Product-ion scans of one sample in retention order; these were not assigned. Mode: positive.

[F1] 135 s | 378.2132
{"data": [[88.089, 27], [99.087, 6], [113.013, 5], [115.130, 6], [123.113, 7], [157.081, 5], [193.236, 5], [247.033, 7], [259.031, 8], [274.077, 9], [290.252, 5], [315.076, 16], [316.819, 9], [318.195, 19], [331.403, 8], [332.119, 6], [333.080, 7], [334.038, 8], [335.198, 7], [342.309, 8], [343.149, 19], [346.223, 18], [354.864, 25], [355.940, 5], [359.323, 26], [360.251, 100], [361.119, 93], [370.429, 7]]}

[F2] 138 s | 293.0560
{"data": [[97.005, 100], [101.060, 22], [117.010, 12], [119.071, 33], [137.081, 6], [147.021, 10], [149.037, 22], [165.032, 11], [167.047, 26], [183.042, 5], [197.058, 100], [213.009, 3], [215.069, 96], [229.003, 4], [243.019, 30], [261.029, 2], [293.055, 1]]}

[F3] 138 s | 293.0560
{"data": [[167.040, 1], [197.044, 35], [215.027, 94], [229.047, 1], [242.981, 15], [260.993, 100], [275.034, 60]]}

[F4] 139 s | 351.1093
{"data": [[135.083, 5], [151.182, 14], [171.148, 18], [210.186, 66], [211.186, 33], [218.218, 35], [219.174, 8], [267.283, 5], [275.223, 7], [277.281, 6], [289.249, 9], [290.156, 9], [291.206, 9], [293.036, 50], [299.026, 7], [301.172, 9], [303.117, 13], [304.310, 33], [305.211, 18], [306.069, 5], [308.215, 36], [316.262, 6], [319.170, 24], [331.274, 24], [332.408, 55], [333.244, 100], [334.279, 17], [341.685, 9]]}

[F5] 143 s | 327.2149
{"data": [[114.052, 8], [133.041, 63], [171.071, 4], [177.083, 33], [179.220, 2], [195.230, 1], [196.247, 1], [214.136, 100], [221.120, 20], [239.124, 13], [251.134, 1], [265.202, 5], [267.259, 1], [283.175, 12], [291.191, 2], [295.173, 2], [309.180, 23], [310.223, 5], [318.373, 34], [319.301, 1]]}

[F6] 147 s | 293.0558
{"data": [[97.005, 100], [101.060, 22], [117.010, 10], [119.071, 28], [137.081, 4], [143.979, 1], [147.021, 7], [149.037, 24], [165.032, 10], [167.047, 22], [183.042, 4], [197.058, 96], [202.103, 2], [213.009, 3], [215.069, 88], [229.005, 5], [243.019, 26], [243.235, 1], [275.048, 1], [283.007, 2]]}

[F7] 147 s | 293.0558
{"data": [[197.037, 36], [215.050, 100], [243.019, 13], [261.016, 98], [275.011, 62]]}

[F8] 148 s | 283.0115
{"data": [[89.117, 62], [133.082, 72], [177.096, 100], [195.203, 19], [207.161, 35], [208.069, 11], [221.252, 11], [239.240, 13], [265.142, 26]]}

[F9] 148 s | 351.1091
{"data": [[104.993, 92], [107.882, 20], [143.089, 22], [186.996, 100], [191.106, 22], [192.093, 24], [213.011, 21], [217.008, 20], [240.956, 22], [247.186, 18], [298.046, 20], [302.210, 21], [323.110, 20], [333.924, 18]]}

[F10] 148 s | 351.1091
{"data": [[137.144, 3], [210.125, 15], [211.120, 6], [217.948, 5], [219.061, 6], [234.114, 4], [235.139, 3], [237.157, 14], [238.027, 14], [249.218, 4], [250.119, 3], [251.144, 6], [261.326, 3], [263.221, 3], [267.153, 3], [268.945, 100], [275.207, 3], [277.174, 3], [291.137, 8], [292.203, 3], [293.086, 9], [305.054, 9], [308.257, 6], [309.188, 3], [332.307, 4], [333.191, 11], [334.279, 4], [342.091, 3]]}

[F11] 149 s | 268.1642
{"data": [[186.997, 19], [193.142, 100], [208.158, 1], [236.209, 2], [251.216, 2]]}

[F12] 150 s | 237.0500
{"data": [[70.083, 1], [104.095, 6], [119.057, 34], [123.131, 7], [131.118, 2], [141.055, 2], [179.133, 4], [181.188, 4], [194.070, 30], [201.219, 3], [205.018, 100], [208.038, 2], [219.095, 26], [220.127, 17]]}

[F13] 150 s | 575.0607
{"data": [[104.993, 3], [128.955, 2], [133.085, 2], [134.843, 1], [186.996, 6], [204.190, 2], [214.043, 1], [243.018, 2], [246.924, 8], [246.952, 4], [247.007, 2], [247.093, 5], [269.000, 3], [278.060, 1], [283.012, 100], [315.038, 95], [328.927, 4], [344.169, 2], [348.227, 1], [364.136, 2], [493.116, 12]]}

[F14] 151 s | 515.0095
{"data": [[104.993, 33], [186.996, 100], [269.000, 48]]}

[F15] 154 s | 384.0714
{"data": [[123.933, 6], [194.180, 4], [210.140, 1], [222.152, 1], [224.194, 1], [251.179, 2], [283.137, 36], [301.156, 2], [302.126, 2], [305.101, 100], [346.305, 2], [348.249, 17], [365.307, 1], [366.216, 4], [367.142, 2]]}

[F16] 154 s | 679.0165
{"data": [[104.992, 11], [128.954, 1], [186.996, 49], [269.000, 100], [351.004, 1]]}

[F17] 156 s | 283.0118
{"data": [[133.109, 58], [166.197, 4], [171.124, 2], [177.210, 85], [195.132, 24], [201.109, 6], [205.148, 5], [207.155, 100], [208.129, 22], [209.171, 12], [218.953, 3], [221.191, 13], [222.206, 4], [223.116, 14], [224.251, 6], [225.113, 7], [239.282, 13], [240.206, 5], [249.924, 6], [251.273, 10], [265.222, 50], [266.233, 8], [267.254, 2]]}

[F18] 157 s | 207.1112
{"data": [[99.019, 1], [119.026, 2], [121.063, 6], [125.992, 1], [131.135, 4], [133.160, 10], [135.031, 3], [147.184, 6], [149.003, 2], [151.155, 2], [163.138, 1], [164.193, 9], [173.034, 1], [177.198, 1], [189.156, 21], [207.112, 100]]}

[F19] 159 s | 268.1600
{"data": [[105.010, 2], [186.981, 100], [193.124, 33], [236.191, 1], [251.214, 2]]}

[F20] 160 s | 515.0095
{"data": [[104.993, 32], [186.996, 100], [269.000, 48]]}

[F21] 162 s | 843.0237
{"data": [[514.954, 15], [596.980, 4], [678.944, 100], [760.190, 4], [761.009, 34]]}

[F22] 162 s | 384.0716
{"data": [[123.921, 6], [194.105, 4], [224.219, 2], [283.092, 30], [305.135, 100], [346.233, 2], [348.203, 16], [366.334, 2]]}

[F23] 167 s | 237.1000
{"data": [[104.121, 2], [117.077, 1], [135.056, 1], [146.148, 1], [149.096, 1], [159.130, 1], [163.207, 4], [179.185, 1], [180.209, 1], [181.098, 2], [192.185, 1], [194.127, 61], [201.223, 2], [205.193, 14], [205.803, 1], [219.095, 12], [220.151, 6], [237.100, 100]]}

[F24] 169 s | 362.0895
{"data": [[207.042, 50], [208.125, 1], [225.203, 1], [265.062, 100], [266.023, 2], [282.142, 12]]}

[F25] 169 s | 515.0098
{"data": [[104.992, 32], [186.996, 100], [269.000, 45]]}

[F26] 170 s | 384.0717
{"data": [[124.006, 3], [194.114, 2], [224.204, 1], [283.120, 21], [284.178, 1], [305.122, 57], [330.271, 1], [346.272, 1], [347.347, 1], [348.257, 15], [366.350, 1], [384.071, 100]]}

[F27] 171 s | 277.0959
{"data": [[95.105, 6], [125.044, 9], [135.133, 15], [137.121, 4], [147.121, 4], [149.168, 8], [151.088, 6], [156.184, 4], [163.207, 7], [165.110, 7], [173.213, 6], [175.022, 6], [179.228, 4], [193.183, 7], [195.102, 6], [196.120, 3], [199.068, 16], [203.188, 3], [207.230, 7], [217.198, 10], [219.000, 5], [221.083, 5], [231.193, 15], [235.081, 3], [242.221, 11], [245.011, 19], [259.224, 100], [260.268, 37]]}

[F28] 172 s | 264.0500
{"data": [[95.049, 52], [97.029, 4], [97.065, 2], [98.060, 3], [99.044, 2], [107.049, 12], [108.045, 3], [109.029, 4], [112.040, 3], [112.076, 2], [114.055, 3], [121.065, 7], [123.045, 2], [124.076, 39], [125.060, 7], [126.055, 21], [127.039, 4], [137.060, 7], [149.060, 19], [164.002, 6], [166.087, 7], [167.071, 43], [176.002, 5], [184.098, 100], [188.002, 3], [204.033, 32], [206.012, 28], [246.044, 20]]}

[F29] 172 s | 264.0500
{"data": [[95.059, 12], [107.104, 2], [121.121, 1], [124.078, 9], [125.041, 2], [149.080, 10], [166.045, 1], [167.068, 12], [184.103, 100], [204.033, 12], [206.000, 11], [245.998, 7], [247.207, 2]]}

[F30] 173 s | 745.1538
{"data": [[305.080, 3], [384.041, 64], [384.777, 3], [484.990, 95], [486.038, 1], [666.159, 100], [667.180, 2], [727.453, 5], [728.448, 3], [745.148, 23]]}

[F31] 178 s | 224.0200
{"data": [[56.933, 5], [85.048, 30], [97.131, 1], [98.138, 3], [99.134, 1], [108.105, 1], [109.148, 2], [112.090, 2], [116.144, 2], [123.163, 1], [126.019, 48], [127.043, 2], [138.135, 2], [140.001, 2], [144.058, 71], [147.133, 1], [152.049, 2], [164.019, 4], [165.179, 1], [166.110, 1], [176.017, 5], [178.007, 19], [188.173, 1], [189.229, 11], [192.147, 2], [205.115, 12], [206.075, 100], [207.136, 48]]}

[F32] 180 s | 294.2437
{"data": [[135.115, 2], [139.114, 1], [156.086, 3], [159.148, 1], [161.155, 2], [163.211, 1], [166.183, 1], [170.120, 13], [175.195, 3], [184.157, 7], [196.191, 3], [198.248, 3], [210.187, 5], [212.217, 1], [217.256, 2], [224.203, 4], [231.187, 2], [258.240, 2], [259.238, 24], [276.285, 69], [277.217, 100]]}

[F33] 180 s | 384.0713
{"data": [[123.944, 7], [180.100, 2], [192.100, 1], [194.116, 10], [220.132, 1], [224.128, 2], [250.141, 1], [283.116, 6], [283.201, 1], [305.098, 100], [306.173, 1], [330.205, 5], [346.201, 3], [347.204, 1], [348.216, 38], [384.072, 62]]}

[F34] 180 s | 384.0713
{"data": [[180.207, 4], [194.144, 31], [210.190, 6], [224.171, 5], [238.196, 4], [240.157, 4], [252.305, 3], [254.238, 10], [266.229, 3], [283.132, 18], [284.192, 13], [292.280, 5], [296.186, 3], [305.137, 36], [308.345, 2], [323.262, 2], [324.225, 6], [325.286, 2], [326.295, 5], [330.179, 8], [346.246, 9], [348.275, 100], [349.290, 2], [351.366, 3], [352.300, 8], [365.210, 6], [366.235, 18], [367.193, 7]]}

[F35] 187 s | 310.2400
{"data": [[156.080, 1], [159.205, 1], [170.173, 3], [182.103, 3], [212.155, 2], [239.185, 2], [247.263, 1], [257.134, 6], [267.270, 1], [274.216, 7], [275.207, 16], [278.100, 1], [292.203, 100], [293.140, 35]]}

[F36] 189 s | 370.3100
{"data": [[170.161, 2], [184.135, 34], [184.901, 1], [199.108, 3], [213.224, 5], [214.184, 5], [231.141, 35], [271.206, 100], [272.331, 2], [274.337, 1], [292.210, 11], [294.223, 9], [297.341, 2], [310.263, 63], [311.146, 3], [312.325, 14], [313.016, 2], [315.303, 4], [316.187, 1], [317.362, 1], [327.258, 2], [332.263, 8], [333.183, 1], [334.293, 70], [335.133, 5], [338.264, 3], [352.258, 23], [353.241, 12]]}

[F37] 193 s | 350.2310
{"data": [[171.123, 4], [194.141, 1], [206.151, 2], [218.150, 3], [220.103, 2], [224.120, 1], [234.107, 2], [236.075, 1], [238.214, 1], [250.176, 2], [275.237, 1], [276.253, 1], [289.198, 1], [290.249, 2], [292.114, 1], [294.252, 4], [295.342, 1], [296.242, 1], [304.169, 1], [307.307, 8], [312.220, 1], [314.296, 1], [315.229, 1], [318.206, 1], [331.187, 2], [332.247, 13], [333.221, 6], [350.236, 100]]}

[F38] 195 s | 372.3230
{"data": [[123.084, 2], [170.122, 2], [184.171, 4], [186.059, 3], [214.143, 6], [229.941, 2], [231.171, 15], [232.176, 5], [246.738, 2], [271.202, 30], [272.206, 17], [293.260, 3], [312.194, 5], [334.237, 100], [336.252, 62], [354.199, 3]]}

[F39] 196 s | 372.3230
{"data": [[88.111, 2], [184.193, 4], [214.161, 3], [227.233, 4], [231.135, 4], [271.185, 11], [272.214, 14], [276.276, 2], [293.812, 4], [295.106, 4], [296.216, 16], [309.208, 3], [310.284, 3], [312.276, 11], [313.170, 2], [314.244, 7], [315.041, 4], [316.267, 5], [318.306, 4], [327.249, 3], [334.239, 100], [336.252, 79], [337.174, 7], [340.244, 9], [341.211, 3], [354.193, 29], [355.170, 39], [363.866, 2]]}

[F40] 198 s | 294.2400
{"data": [[139.161, 2], [153.148, 1], [156.144, 6], [161.173, 2], [168.178, 1], [170.139, 9], [175.166, 2], [179.214, 1], [182.177, 1], [184.109, 3], [196.211, 3], [198.193, 2], [210.184, 4], [224.200, 3], [231.257, 2], [241.218, 6], [259.205, 19], [276.283, 52], [277.216, 100], [277.904, 2]]}

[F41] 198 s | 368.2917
{"data": [[94.026, 5], [137.082, 3], [150.089, 5], [151.098, 7], [152.068, 9], [165.113, 6], [166.084, 8], [180.100, 14], [194.116, 100], [195.118, 3], [206.115, 4], [208.132, 5], [210.111, 8], [220.132, 10], [224.126, 33], [238.142, 4], [240.120, 5], [254.137, 17], [266.136, 4], [268.156, 5], [332.221, 90], [336.216, 6], [337.257, 4]]}

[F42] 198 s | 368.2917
{"data": [[166.203, 7], [180.143, 12], [194.075, 100], [195.139, 5], [208.179, 8], [210.210, 10], [223.169, 4], [224.130, 53], [238.142, 11], [240.156, 5], [250.125, 7], [252.212, 6], [254.139, 16], [268.231, 25], [280.260, 5], [282.248, 4], [292.261, 5], [294.261, 6], [308.306, 14], [310.259, 31], [322.284, 7], [330.276, 4], [332.246, 81], [333.201, 5], [334.313, 12], [336.191, 7], [350.217, 58], [351.210, 31]]}

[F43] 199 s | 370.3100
{"data": [[156.103, 1], [194.117, 1], [225.113, 9], [271.204, 1], [272.206, 1], [275.201, 3], [292.228, 7], [293.213, 2], [310.239, 4], [316.225, 3], [332.221, 10], [334.237, 100], [352.262, 1]]}

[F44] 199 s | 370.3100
{"data": [[182.209, 1], [195.213, 1], [196.185, 1], [225.208, 8], [252.193, 1], [272.234, 2], [289.250, 7], [292.214, 7], [293.314, 1], [294.243, 8], [307.314, 2], [310.254, 32], [311.252, 2], [312.310, 11], [316.339, 2], [317.280, 1], [327.235, 4], [332.208, 9], [334.258, 100], [334.859, 3], [338.291, 2], [352.245, 19], [353.191, 12]]}

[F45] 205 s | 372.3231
{"data": [[90.022, 3], [122.077, 2], [189.796, 2], [239.779, 3], [285.027, 3], [294.309, 3], [316.227, 3], [334.237, 100], [336.252, 88], [354.205, 7]]}

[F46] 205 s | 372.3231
{"data": [[177.188, 3], [186.175, 2], [222.230, 3], [241.185, 2], [242.203, 2], [271.775, 4], [284.272, 2], [294.165, 3], [296.190, 56], [297.322, 2], [299.170, 2], [307.224, 3], [312.096, 5], [314.275, 13], [316.287, 3], [318.364, 6], [319.335, 2], [326.279, 2], [327.282, 2], [330.232, 2], [334.236, 100], [335.107, 4], [336.242, 85], [337.271, 12], [340.285, 5], [344.422, 2], [354.251, 31], [355.260, 49]]}

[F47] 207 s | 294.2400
{"data": [[156.138, 2], [161.184, 1], [168.134, 1], [170.142, 9], [175.163, 2], [182.166, 2], [184.208, 2], [196.184, 2], [198.135, 3], [210.188, 3], [224.252, 2], [231.188, 1], [241.212, 5], [258.302, 1], [259.223, 16], [276.314, 40], [277.224, 100]]}

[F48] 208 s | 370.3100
{"data": [[242.152, 1], [275.202, 2], [292.229, 2], [293.213, 1], [310.241, 1], [316.225, 2], [332.221, 11], [334.236, 100], [352.261, 3]]}

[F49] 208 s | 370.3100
{"data": [[225.160, 1], [234.259, 1], [242.186, 1], [292.257, 3], [294.307, 5], [310.310, 11], [312.269, 10], [314.281, 1], [316.303, 1], [327.320, 1], [332.287, 8], [334.277, 100], [335.178, 4], [352.267, 20], [353.266, 7]]}

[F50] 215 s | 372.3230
{"data": [[182.236, 2], [208.785, 2], [233.218, 2], [316.225, 3], [325.731, 3], [334.236, 100], [336.190, 6], [336.252, 35], [354.207, 7]]}

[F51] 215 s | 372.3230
{"data": [[224.768, 2], [228.153, 1], [234.153, 1], [256.301, 2], [259.272, 2], [268.298, 1], [276.320, 10], [294.340, 2], [296.299, 18], [297.037, 1], [301.243, 1], [309.283, 1], [314.252, 5], [315.240, 1], [317.299, 1], [318.334, 5], [319.308, 2], [327.212, 2], [328.254, 1], [329.336, 1], [334.298, 100], [335.281, 4], [336.251, 51], [337.282, 6], [340.275, 3], [354.268, 21], [355.288, 23], [356.139, 2]]}

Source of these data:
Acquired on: LTQ Velos ETD
Method: LC-MS/MS lipidomics, positive mode
Run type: pooled QC
Dataset: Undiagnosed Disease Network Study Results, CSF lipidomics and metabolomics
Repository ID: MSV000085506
